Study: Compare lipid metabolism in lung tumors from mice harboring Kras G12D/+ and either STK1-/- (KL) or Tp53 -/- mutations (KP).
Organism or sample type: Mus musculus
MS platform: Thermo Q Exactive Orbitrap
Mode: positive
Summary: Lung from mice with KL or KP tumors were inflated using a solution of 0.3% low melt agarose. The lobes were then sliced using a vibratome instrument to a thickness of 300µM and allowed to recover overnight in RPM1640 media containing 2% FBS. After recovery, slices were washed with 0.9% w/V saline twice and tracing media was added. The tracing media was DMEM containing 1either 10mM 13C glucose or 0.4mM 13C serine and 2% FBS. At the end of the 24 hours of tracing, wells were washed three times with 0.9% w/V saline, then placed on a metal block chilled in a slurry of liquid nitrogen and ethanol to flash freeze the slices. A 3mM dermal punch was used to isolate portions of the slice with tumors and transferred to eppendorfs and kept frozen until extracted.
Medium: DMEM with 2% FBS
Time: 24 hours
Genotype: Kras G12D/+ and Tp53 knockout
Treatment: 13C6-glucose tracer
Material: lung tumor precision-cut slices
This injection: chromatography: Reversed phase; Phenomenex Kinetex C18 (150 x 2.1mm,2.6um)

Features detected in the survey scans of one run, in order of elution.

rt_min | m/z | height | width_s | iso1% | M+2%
15.43 | 811.758 | 8.2e5 | 18 | - | -
15.44 | 959.864 | 1.8e6 | 34 | - | -
15.44 | 702.675 | 1.0e6 | 6 | 52 | -
15.46 | 861.729 | 1.0e6 | 7 | 47 | -
15.46 | 676.624 | 7.4e5 | 6 | - | -
15.48 | 678.747 | 2.8e6 | 7 | 61 | 109
15.48 | 676.740 | 2.8e6 | 6 | - | -
15.48 | 1493.022 | 1.4e6 | 9 | 94 | 44
15.48 | 1006.870 | 8.9e5 | 28 | - | -
15.48 | 946.727 | 7.5e5 | 15 | - | -
15.49 | 666.707 | 7.8e6 | 7 | 48 | 94
15.49 | 670.720 | 6.2e6 | 7 | 48 | 73
15.49 | 660.687 | 6.1e6 | 7 | 46 | 95
15.49 | 686.774 | 1.2e6 | 6 | 43 | 39
15.49 | 1475.996 | 1.0e6 | 9 | 96 | 49
15.49 | 685.771 | 9.2e5 | 6 | - | -
15.49 | 678.655 | 7.5e5 | 4 | - | -
15.50 | 664.700 | 6.8e6 | 7 | 53 | -
15.50 | 674.642 | 4.4e6 | 7 | 47 | 19
15.50 | 682.760 | 2.7e6 | 7 | 49 | 70
15.50 | 1448.965 | 1.2e6 | 13 | - | -
15.50 | 625.519 | 1.2e6 | 13 | 48 | -
15.51 | 674.734 | 3.5e6 | 6 | 51 | -
15.51 | 1444.010 | 2.7e6 | 11 | - | -
15.51 | 677.744 | 1.9e6 | 7 | - | -
15.51 | 573.488 | 1.6e6 | 11 | 43 | -
15.52 | 847.757 | 1.1e6 | 10 | - | -
15.53 | 1425.980 | 2.9e6 | 11 | 85 | -
15.53 | 1447.962 | 1.5e6 | 13 | - | -
15.53 | 1443.007 | 3.2e6 | 12 | - | -
15.53 | 696.686 | 2.5e6 | 8 | 63 | 19
15.53 | 699.678 | 1.9e6 | 17 | - | -
15.53 | 845.750 | 1.3e6 | 8 | - | -
15.54 | 1445.013 | 1.5e6 | 9 | - | -
15.55 | 830.765 | 1.0e6 | 13 | - | -
15.56 | 1427.987 | 1.4e6 | 9 | 38 | -
15.56 | 846.753 | 1.2e6 | 12 | - | -
15.56 | 992.769 | 8.9e5 | 11 | - | -
15.57 | 978.848 | 2.3e6 | 31 | 80 | -
15.57 | 912.795 | 1.9e6 | 35 | - | -
